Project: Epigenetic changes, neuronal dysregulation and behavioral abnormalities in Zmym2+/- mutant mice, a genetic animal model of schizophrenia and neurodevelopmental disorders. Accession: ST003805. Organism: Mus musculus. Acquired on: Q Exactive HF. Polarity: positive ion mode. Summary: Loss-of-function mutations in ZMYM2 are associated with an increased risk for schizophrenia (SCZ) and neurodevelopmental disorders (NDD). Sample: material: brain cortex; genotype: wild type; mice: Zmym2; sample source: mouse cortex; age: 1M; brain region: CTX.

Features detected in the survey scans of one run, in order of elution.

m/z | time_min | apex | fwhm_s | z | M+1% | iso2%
631.123 | 3.97 | 8.2e5 | 4 | 1 | 28 | -
175.023 | 3.97 | 4.3e5 | 4 | - | - | -
79.042 | 3.97 | 8.9e5 | 5 | - | - | -
104.071 | 3.97 | 3.5e5 | 35 | - | - | -
122.670 | 3.97 | 2.8e5 | 2 | - | - | -
78.034 | 3.98 | 2.8e5 | 4 | - | - | -
100.076 | 3.98 | 2.4e6 | 2 | - | - | -
125.060 | 3.98 | 1.5e6 | 10 | 1 | 11 | -
125.062 | 3.99 | 1.3e6 | 9 | 1 | 13 | -
556.442 | 3.99 | 3.8e5 | 10 | - | - | -
80.049 | 3.99 | 8.5e5 | 6 | - | - | -
119.061 | 4.00 | 4.1e5 | 8 | - | - | -
168.123 | 4.00 | 1.7e6 | 3 | - | - | -
325.248 | 4.00 | 8.1e5 | 9 | 1 | 24 | -
149.074 | 4.01 | 4.8e5 | 12 | - | - | -
79.042 | 4.02 | 8.8e5 | 2 | - | - | -
168.123 | 4.03 | 2.5e6 | 1 | - | - | -
79.042 | 4.03 | 7.6e5 | 2 | - | - | -
279.137 | 4.03 | 3.4e5 | 12 | - | - | -
123.064 | 4.03 | 6.3e5 | 2 | - | - | -
196.170 | 4.04 | 1.4e6 | 11 | - | - | -
123.081 | 4.04 | 8.1e5 | 2 | - | - | -
168.123 | 4.04 | 2.8e6 | 1 | - | - | -
345.238 | 4.05 | 8.5e5 | 10 | 1 | 22 | -
118.065 | 4.06 | 2.9e5 | 54 | - | - | -
210.142 | 4.06 | 8.9e5 | 9 | - | - | -
80.050 | 4.06 | 6.0e5 | 2 | - | - | -
158.081 | 4.07 | 1.4e6 | 3 | - | - | -
125.071 | 4.07 | 1.4e6 | 18 | - | - | -
243.170 | 4.07 | 7.1e5 | 9 | - | - | -
100.076 | 4.08 | 2.7e6 | 5 | - | - | -
159.082 | 4.08 | 7.5e5 | 10 | - | - | -
196.170 | 4.09 | 1.4e6 | 4 | - | - | -
112.057 | 4.09 | 2.8e5 | 9 | - | - | -
89.060 | 4.10 | 1.5e6 | 8 | - | - | -
133.086 | 4.10 | 1.2e6 | 8 | - | - | -
226.165 | 4.10 | 4.2e5 | 13 | - | - | -
173.079 | 4.11 | 7.7e5 | 7 | - | - | -
86.060 | 4.11 | 3.8e5 | 45 | - | - | -
89.060 | 4.12 | 1.4e6 | 1 | - | - | -
